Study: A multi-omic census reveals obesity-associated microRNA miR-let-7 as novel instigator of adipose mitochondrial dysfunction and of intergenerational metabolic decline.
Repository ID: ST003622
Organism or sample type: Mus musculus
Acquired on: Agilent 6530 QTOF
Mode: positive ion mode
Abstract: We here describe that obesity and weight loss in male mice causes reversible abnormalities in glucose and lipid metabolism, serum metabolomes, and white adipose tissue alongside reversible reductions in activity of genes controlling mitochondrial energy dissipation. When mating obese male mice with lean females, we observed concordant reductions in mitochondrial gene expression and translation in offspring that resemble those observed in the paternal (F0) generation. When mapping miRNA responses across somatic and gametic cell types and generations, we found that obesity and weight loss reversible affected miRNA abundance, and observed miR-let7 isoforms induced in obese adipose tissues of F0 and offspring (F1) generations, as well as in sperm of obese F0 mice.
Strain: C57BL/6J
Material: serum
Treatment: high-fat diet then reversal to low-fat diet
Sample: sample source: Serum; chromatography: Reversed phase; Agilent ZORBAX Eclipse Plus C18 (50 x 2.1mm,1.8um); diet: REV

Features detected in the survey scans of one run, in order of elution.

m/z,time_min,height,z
642.379,4.40,8.3e2,-
344.224,4.40,8.1e2,-
358.185,4.41,4.0e3,-
732.376,4.41,3.2e3,-
737.334,4.41,2.1e3,1
380.163,4.41,1.9e3,-
715.356,4.41,1.2e3,-
306.143,4.41,1.1e3,-
553.582,4.41,1.4e3,-
479.691,4.41,1.3e3,-
238.108,4.41,1.1e3,-
362.236,4.41,8.3e2,-
258.169,4.41,7.5e2,-
822.380,4.41,7.2e2,-
100.158,4.41,6.8e2,-
116.070,4.41,6.7e2,-
813.894,4.42,2.3e3,2
175.035,4.42,1.5e3,-
98.985,4.42,1.0e3,-
536.606,4.42,1.0e3,-
830.371,4.42,7.3e2,-
712.540,4.42,6.9e2,-
429.233,4.42,3.1e3,-
467.191,4.42,2.8e3,-
253.120,4.42,1.8e3,-
195.993,4.42,8.3e2,-
242.060,4.42,7.8e2,-
194.143,4.43,2.0e3,-
213.112,4.43,1.2e3,-
309.133,4.43,1.1e3,-
175.132,4.43,1.0e3,-
955.414,4.43,9.3e2,-
478.211,4.43,7.9e2,-
155.106,4.43,7.2e2,-
167.032,4.43,3.1e3,-
60.046,4.43,1.4e3,-
145.047,4.43,1.2e3,-
512.579,4.43,1.0e3,3
660.344,4.43,8.3e2,-
172.962,4.43,7.7e2,-
626.303,4.43,7.6e2,-
807.402,4.43,7.4e2,-
880.137,4.43,7.1e2,-
319.172,4.44,3.7e3,-
670.388,4.44,1.3e3,-
102.128,4.44,1.2e3,-
723.373,4.44,1.1e3,3
147.077,4.44,7.4e2,-
380.191,4.45,2.7e3,2
421.203,4.45,2.5e3,1
459.280,4.45,2.1e3,-
178.122,4.45,1.1e3,-
131.929,4.45,7.3e2,-
389.215,4.45,2.0e3,-
776.403,4.45,1.0e3,-
224.127,4.45,8.7e2,-
302.196,4.45,7.6e2,-
59.051,4.46,1.6e3,-
435.184,4.46,1.6e3,1
132.102,4.46,1.4e3,-
460.248,4.46,8.8e2,-
465.194,4.46,8.2e2,-
84.963,4.46,6.7e2,-
210.170,4.46,3.8e3,-
231.100,4.46,1.7e3,-
277.096,4.46,1.2e3,-
146.981,4.46,9.8e2,-
238.105,4.46,7.8e2,-
519.118,4.46,6.9e2,-
125.987,4.47,3.3e3,-
117.091,4.47,2.6e3,-
276.139,4.47,9.2e2,-
172.957,4.47,8.8e2,-
116.070,4.47,7.0e2,-
298.127,4.47,4.0e3,-
171.100,4.47,1.1e3,-
204.124,4.47,7.6e2,-
757.384,4.48,3.5e3,-
473.390,4.48,8.2e2,-
757.246,4.48,3.6e3,-
757.668,4.48,2.0e3,-
309.135,4.48,1.2e3,-
159.001,4.48,1.0e3,-
188.076,4.48,9.2e2,-
910.455,4.48,8.3e2,-
910.293,4.48,7.6e2,-
103.957,4.48,7.3e2,-
410.720,4.49,4.0e3,2
413.195,4.49,3.7e3,2
883.125,4.49,3.7e3,3
757.522,4.49,3.3e3,-
240.182,4.49,2.5e3,-
757.101,4.49,2.4e3,-
333.153,4.49,1.9e3,-
411.219,4.49,1.7e3,-
511.214,4.49,1.7e3,-
473.255,4.49,1.4e3,-
517.224,4.49,1.4e3,-
115.076,4.49,1.3e3,-
757.806,4.49,1.2e3,-
167.016,4.49,1.1e3,-
149.118,4.49,7.1e2,-
332.207,4.49,6.9e2,-
205.096,4.49,6.7e2,-
245.135,4.50,3.3e3,-
105.034,4.50,2.8e3,-
328.197,4.50,1.9e3,-
882.960,4.50,1.2e3,-
756.953,4.50,1.1e3,-
110.011,4.50,9.6e2,-
120.080,4.50,7.7e2,-
599.341,4.50,1.9e3,-
503.305,4.50,1.4e3,-
303.149,4.50,1.2e3,-
1044.430,4.50,1.2e3,-
147.074,4.50,8.5e2,-
158.962,4.51,2.5e3,-
258.171,4.51,7.3e2,-
460.276,4.51,3.1e3,-
142.959,4.51,7.9e2,-
231.107,4.51,7.1e2,-
140.069,4.52,2.5e3,-
232.155,4.52,1.2e3,-
350.208,4.52,9.8e2,-
584.770,4.52,8.2e2,-
59.057,4.52,7.4e2,-
358.243,4.52,3.2e3,-
435.211,4.52,2.1e3,2
514.231,4.52,1.3e3,-
98.981,4.52,8.0e2,-
474.254,4.53,2.0e3,-
798.970,4.53,1.2e3,-
932.137,4.53,1.0e3,-
223.988,4.53,8.2e2,-
169.121,4.53,7.8e2,-
509.221,4.53,7.1e2,-
195.993,4.53,7.1e2,-
432.732,4.53,2.9e3,-
136.052,4.53,1.7e3,-
68.994,4.53,1.2e3,-
263.078,4.53,8.5e2,-
775.385,4.54,2.3e3,-
167.013,4.54,1.3e3,-
883.464,4.54,1.0e3,-
444.244,4.54,3.9e3,1
539.267,4.54,3.9e3,-
412.213,4.54,9.0e2,-
584.276,4.55,3.3e3,1
449.200,4.55,2.0e3,-
470.801,4.55,1.8e3,-
212.121,4.55,7.9e2,-
940.595,4.55,7.3e2,-
977.995,4.56,3.4e3,-
976.989,4.56,3.1e3,-
982.993,4.56,2.3e3,-
982.741,4.56,2.2e3,2
990.728,4.56,1.5e3,-
983.494,4.56,1.3e3,-
781.695,4.56,9.4e2,-
434.194,4.56,8.8e2,-
216.137,4.56,2.6e3,-
977.000,4.56,2.4e3,-
176.038,4.56,2.3e3,-
453.344,4.56,7.1e2,-
780.889,4.57,2.4e3,2
224.039,4.57,1.7e3,-
304.080,4.57,1.6e3,-
982.490,4.57,1.2e3,-
454.746,4.57,1.2e3,-
457.224,4.57,8.4e2,-
509.257,4.57,8.3e2,-
754.195,4.57,3.6e3,-
904.834,4.57,3.0e3,-
781.384,4.57,2.2e3,-
504.299,4.57,1.9e3,-
374.224,4.57,1.0e3,-
937.643,4.57,9.3e2,-
781.539,4.57,8.7e2,-
758.526,4.57,7.4e2,-
916.214,4.57,7.0e2,-
188.128,4.58,3.4e3,-
372.221,4.58,1.6e3,-
647.307,4.58,8.4e2,-
763.345,4.58,6.9e2,-
904.822,4.58,2.7e3,-
906.226,4.58,1.7e3,-
646.880,4.58,1.6e3,-
647.021,4.58,1.5e3,-
231.122,4.58,9.6e2,-
909.817,4.58,9.1e2,-
344.250,4.58,8.8e2,-
646.739,4.59,1.2e3,-
578.340,4.59,3.9e3,1
346.187,4.59,2.3e3,-
518.284,4.59,8.5e2,-
289.163,4.60,3.7e3,-
613.339,4.60,3.0e3,1
830.429,4.60,2.1e3,2
583.293,4.60,1.7e3,-
402.267,4.60,1.3e3,-
175.036,4.60,1.1e3,-
368.167,4.60,9.9e2,-
629.312,4.60,7.0e2,-
284.207,4.61,4.1e3,-
204.123,4.61,3.1e3,-
267.177,4.61,2.1e3,-
90.508,4.61,1.2e3,-
547.108,4.61,1.0e3,-
307.033,4.61,9.7e2,-
147.077,4.61,7.2e2,-
116.071,4.61,4.0e3,-
525.129,4.61,2.6e3,-
488.267,4.61,2.4e3,-
165.092,4.61,2.0e3,-
316.987,4.61,1.8e3,-
345.149,4.61,1.0e3,-
242.075,4.61,1.0e3,-
358.010,4.61,9.6e2,-
223.986,4.61,7.4e2,-
225.112,4.62,4.0e3,-
301.018,4.62,1.5e3,-
183.101,4.62,1.2e3,-
308.153,4.62,9.5e2,-
77.039,4.62,9.5e2,-
100.157,4.62,8.5e2,-
302.174,4.62,7.8e2,-
326.160,4.62,2.5e3,-
692.370,4.62,1.7e3,-
714.347,4.62,1.2e3,-
664.333,4.62,9.0e2,-
548.322,4.62,8.6e2,-
733.897,4.63,1.6e3,2
128.108,4.63,8.6e2,-
193.145,4.63,8.0e2,-
172.097,4.63,1.9e3,-
290.232,4.63,1.6e3,-
174.114,4.63,1.6e3,-
146.980,4.64,8.3e2,-
223.992,4.64,7.4e2,-
622.364,4.64,2.1e3,1
754.520,4.64,1.4e3,-
337.700,4.64,1.1e3,2
453.340,4.64,7.9e2,-
295.119,4.65,2.3e3,-
657.365,4.65,1.5e3,-
475.323,4.65,1.5e3,1
843.413,4.65,9.7e2,-
316.210,4.65,9.4e2,-
123.114,4.65,8.1e2,-
952.440,4.66,1.1e3,2
145.046,4.66,9.5e2,-
627.974,4.66,3.3e3,3
449.180,4.66,2.0e3,-
199.095,4.66,7.0e2,-
114.067,4.67,3.0e3,-
326.164,4.67,2.2e3,-
81.071,4.67,1.9e3,-
532.298,4.67,1.5e3,-
282.165,4.67,9.3e2,-
147.074,4.67,8.5e2,-
361.168,4.67,6.9e2,-
304.210,4.67,3.2e3,-
76.040,4.67,2.3e3,-
632.341,4.67,1.2e3,1
654.319,4.67,7.0e2,-
172.956,4.68,9.3e2,-
654.330,4.68,8.0e2,-
523.270,4.68,1.4e3,-
145.048,4.68,9.8e2,-
1045.539,4.69,3.4e3,1
251.104,4.69,2.9e3,-
696.437,4.69,2.6e3,1
357.235,4.69,1.8e3,-
122.965,4.69,1.1e3,-
523.780,4.69,1.1e3,-
229.041,4.69,3.7e3,-
666.391,4.69,1.4e3,-
359.712,4.69,1.0e3,-
146.984,4.69,1.0e3,-
328.231,4.69,9.5e2,-
169.088,4.70,1.8e3,-
207.060,4.70,1.5e3,-
86.096,4.70,8.1e2,-
352.168,4.70,2.8e3,-
132.101,4.70,2.3e3,-
128.108,4.70,2.1e3,-
156.101,4.70,1.8e3,-
179.991,4.70,1.1e3,-
614.844,4.70,8.5e2,-
827.396,4.71,1.4e3,-
209.079,4.71,1.0e3,-
849.370,4.71,9.7e2,-
145.043,4.71,8.8e2,-
266.137,4.72,3.9e3,-
947.566,4.72,3.2e3,1
439.114,4.72,9.0e2,-
379.250,4.72,1.4e3,-
216.123,4.72,8.0e2,-
204.126,4.72,6.9e2,-
801.348,4.73,4.2e3,2
328.116,4.73,2.2e3,-
116.071,4.73,1.6e3,-
417.129,4.73,1.5e3,-
811.841,4.73,1.2e3,2
324.996,4.73,1.2e3,-
395.150,4.73,8.1e2,-
710.414,4.73,6.8e2,-
883.366,4.73,9.4e2,-
91.504,4.73,7.2e2,-
274.180,4.74,2.5e3,-
371.135,4.74,2.3e3,-
109.100,4.74,1.8e3,-
127.110,4.74,1.7e3,-
790.396,4.74,1.0e3,2
737.325,4.74,6.8e2,-
223.988,4.74,6.7e2,-
157.086,4.75,1.7e3,-
127.112,4.75,1.4e3,-
270.043,4.75,1.3e3,-
786.382,4.75,8.4e2,-
784.486,4.75,8.3e2,-
785.721,4.75,7.6e2,3
373.104,4.76,3.0e3,-
395.087,4.76,1.9e3,-
263.079,4.76,1.3e3,-
146.980,4.76,1.3e3,-
460.172,4.76,1.2e3,-
144.983,4.77,2.3e3,-
401.260,4.77,1.3e3,-
297.152,4.77,1.2e3,-
90.507,4.77,9.2e2,-
182.191,4.77,1.5e3,-
122.964,4.77,1.2e3,-
930.488,4.77,7.6e2,-
121.140,4.78,3.7e3,-
679.128,4.78,1.8e3,1
330.204,4.79,1.9e3,-
358.270,4.79,1.7e3,-
801.432,4.79,1.3e3,-
147.080,4.79,1.3e3,-
985.213,4.79,4.2e3,1
995.166,4.79,3.6e3,1
173.025,4.79,3.2e3,-
77.039,4.79,3.2e3,-
165.091,4.79,3.1e3,-
209.118,4.79,2.6e3,-
689.081,4.79,2.5e3,1
1017.145,4.79,1.9e3,1
125.000,4.79,1.7e3,-
377.058,4.79,1.6e3,-
1001.188,4.79,1.2e3,-
1027.100,4.79,1.2e3,-
420.157,4.79,1.2e3,-
638.161,4.79,1.1e3,-
1011.139,4.79,1.1e3,1
249.110,4.79,9.8e2,-
666.103,4.79,9.6e2,-
963.222,4.79,9.6e2,-
182.010,4.79,8.5e2,-
349.063,4.80,3.1e3,-
308.235,4.80,2.9e3,-
427.134,4.80,1.6e3,-
957.212,4.80,1.6e3,-
308.289,4.80,1.5e3,-
367.032,4.80,1.4e3,-
979.194,4.80,1.3e3,1
943.221,4.80,1.2e3,-
745.199,4.80,8.7e2,-
103.053,4.80,8.0e2,-
665.104,4.80,8.0e2,-
417.128,4.80,4.2e3,1
395.148,4.80,2.8e3,-
676.668,4.80,1.3e3,3
280.122,4.80,1.1e3,-
601.265,4.80,1.1e3,-
1025.990,4.80,1.0e3,-
1025.471,4.80,9.4e2,1
165.037,4.80,8.0e2,-
1014.489,4.81,3.0e3,2
1007.198,4.82,7.3e2,-
675.873,4.82,9.5e2,-
811.050,4.82,9.0e2,-
385.144,4.82,7.6e2,-
406.710,4.83,1.5e3,-
1013.547,4.83,1.1e3,-
810.845,4.83,8.1e2,-
971.416,4.83,7.6e2,-
675.858,4.83,7.5e2,3
814.418,4.83,6.7e2,-
960.420,4.83,4.2e3,2
281.175,4.83,3.3e3,-
966.429,4.83,1.8e3,2
963.430,4.83,1.6e3,2
959.924,4.83,1.1e3,-
477.148,4.83,7.3e2,-
1013.315,4.83,7.0e2,-
897.940,4.84,3.5e3,2
635.291,4.84,2.4e3,3
480.970,4.84,1.7e3,-
631.293,4.84,1.5e3,-
